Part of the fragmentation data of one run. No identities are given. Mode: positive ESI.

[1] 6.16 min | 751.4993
mzs = [311.2464, 495.2896, 496.2942, 497.2939, 749.4726, 751.4991];
intensities = [4, 64, 18, 3, 3, 100];

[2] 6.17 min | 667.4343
mzs = [283.2522, 311.2834, 329.1042, 531.2361, 573.2852, 574.2855, 633.3063, 634.3123, 665.3351, 665.4179];
intensities = [43, 38, 22, 30, 94, 36, 100, 44, 50, 26];

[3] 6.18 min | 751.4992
mzs = [311.2476, 495.2901, 496.2937, 497.2962, 751.4991];
intensities = [6, 74, 21, 4, 100];

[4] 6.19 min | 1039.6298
mzs = [210.1313, 211.1359, 224.1473, 262.1276, 616.3931, 617.3937, 1003.6521, 1004.6568, 1005.6539, 1039.6293];
intensities = [12, 2, 4, 2, 7, 3, 6, 3, 2, 100];

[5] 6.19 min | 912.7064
mzs = [210.1318, 224.1486, 262.1281, 362.1849, 381.3031, 489.2921, 616.3916, 617.3942, 910.6115, 912.7053];
intensities = [7, 2, 7, 2, 3, 2, 5, 2, 2, 100];

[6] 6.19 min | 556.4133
mzs = [90.0604, 105.0414, 117.0432, 129.0440, 131.0601, 137.1082, 173.1123, 193.0825, 241.1828, 556.4109];
intensities = [100, 17, 28, 12, 20, 15, 14, 16, 12, 27];

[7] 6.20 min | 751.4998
mzs = [311.2481, 495.2895, 496.2934, 497.2935, 751.4988];
intensities = [6, 73, 21, 4, 100];

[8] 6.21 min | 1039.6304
mzs = [210.1315, 224.1484, 262.1274, 489.2910, 616.3929, 617.3924, 1003.6501, 1004.6564, 1005.6539, 1039.6299];
intensities = [10, 3, 3, 3, 6, 2, 5, 3, 2, 100];

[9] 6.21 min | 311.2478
mzs = [81.0377, 83.0533, 95.0552, 107.0577, 121.0748, 123.0894, 135.0927, 149.1101, 228.2168, 311.2476];
intensities = [55, 97, 92, 37, 61, 35, 66, 41, 56, 100];

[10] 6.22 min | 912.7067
mzs = [164.0871, 210.1314, 262.1281, 381.3033, 489.2934, 616.3940, 629.4191, 756.5178, 909.6742, 912.7047];
intensities = [3, 9, 7, 4, 2, 8, 2, 2, 2, 100];

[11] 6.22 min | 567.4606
mzs = [95.0555, 109.0729, 123.0895, 135.0927, 163.1255, 237.2050, 311.2476, 312.2505, 565.4431, 567.4569];
intensities = [10, 9, 8, 7, 6, 13, 100, 23, 8, 6];

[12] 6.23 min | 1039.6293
mzs = [210.1314, 224.1487, 262.1285, 489.2911, 616.3941, 617.3963, 1003.6520, 1004.6579, 1005.6521, 1039.6295];
intensities = [8, 3, 4, 2, 8, 2, 6, 3, 2, 100];

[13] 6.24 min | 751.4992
mzs = [311.2484, 495.2899, 496.2933, 497.2938, 751.4990];
intensities = [4, 73, 20, 4, 100];

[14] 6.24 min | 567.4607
mzs = [95.0554, 97.0708, 109.0733, 135.0913, 219.1933, 237.2054, 311.2475, 312.2522, 565.3843, 567.4624];
intensities = [15, 8, 18, 9, 9, 10, 100, 15, 12, 10];

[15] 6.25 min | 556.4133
mzs = [90.0605, 91.0234, 117.0428, 129.0441, 131.0587, 137.1083, 143.0626, 193.0819, 241.1812, 556.4136];
intensities = [100, 18, 29, 13, 14, 20, 12, 16, 19, 23];

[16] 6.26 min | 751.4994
mzs = [311.2481, 495.2897, 496.2933, 497.2963, 751.4990];
intensities = [4, 65, 18, 3, 100];

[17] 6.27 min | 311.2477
mzs = [69.0356, 81.0382, 83.0540, 95.0567, 97.0721, 121.0743, 135.0926, 149.1093, 228.2163, 311.2480];
intensities = [28, 66, 75, 72, 44, 38, 43, 33, 68, 100];

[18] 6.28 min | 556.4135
mzs = [90.0605, 91.0229, 105.0421, 117.0431, 129.0455, 137.1082, 157.0787, 193.0834, 205.0843, 241.1820];
intensities = [100, 10, 12, 22, 9, 17, 10, 10, 11, 13];

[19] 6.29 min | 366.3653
mzs = [199.9474, 284.2829, 285.2864, 366.3654];
intensities = [14, 100, 19, 26];

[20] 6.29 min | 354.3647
mzs = [88.0449, 102.0623, 158.1315, 270.2659, 284.2827, 285.2863, 354.3643];
intensities = [2, 2, 2, 2, 33, 6, 100];

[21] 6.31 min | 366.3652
mzs = [284.2828, 285.2863, 366.3651];
intensities = [100, 19, 23];

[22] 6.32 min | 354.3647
mzs = [88.0437, 102.0633, 270.2661, 284.2829, 285.2865, 354.3652];
intensities = [2, 2, 2, 38, 8, 100];

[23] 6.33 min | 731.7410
mzs = [284.2831, 366.3652, 367.3690];
intensities = [12, 100, 28];

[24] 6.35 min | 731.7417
mzs = [284.2830, 366.3654, 367.3685];
intensities = [12, 100, 28];

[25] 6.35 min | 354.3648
mzs = [102.0617, 284.2831, 285.2872, 354.3646];
intensities = [3, 42, 6, 100];

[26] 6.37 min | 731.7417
mzs = [284.2831, 366.3655, 367.3688];
intensities = [12, 100, 28];

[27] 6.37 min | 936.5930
mzs = [164.0857, 264.1104, 500.3345, 501.3376, 528.3298, 529.3337, 655.4324, 656.4355, 782.5341, 783.5376];
intensities = [82, 42, 37, 12, 71, 24, 100, 42, 71, 38];

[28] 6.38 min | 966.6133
mzs = [381.3035, 382.3076, 388.2395, 515.3435, 516.3455, 930.6357, 931.6411, 932.6364, 933.6384, 966.6124];
intensities = [13, 6, 11, 31, 9, 29, 14, 12, 5, 100];

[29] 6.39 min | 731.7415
mzs = [284.2829, 366.3653, 367.3687];
intensities = [12, 100, 28];

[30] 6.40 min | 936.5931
mzs = [164.0857, 264.1103, 500.3342, 501.3376, 528.3304, 529.3335, 655.4329, 656.4355, 782.5352, 783.5380];
intensities = [92, 47, 39, 12, 71, 25, 100, 42, 70, 36];

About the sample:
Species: Moorena bouillonii
Acquired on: impact HD
Study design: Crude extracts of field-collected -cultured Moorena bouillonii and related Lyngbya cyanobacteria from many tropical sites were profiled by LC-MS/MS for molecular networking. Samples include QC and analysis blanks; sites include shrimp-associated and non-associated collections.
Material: cyanobacterial biomass
Extract: dichloromethane-methanol (2:1)
Setting: Guam
Shrimp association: shrimp
Latitude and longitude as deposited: 13.65 N, 144.85 E
Title: Moorena bouillonii extracts
Keywords: Cyanobacterium, Moorena bouillonii
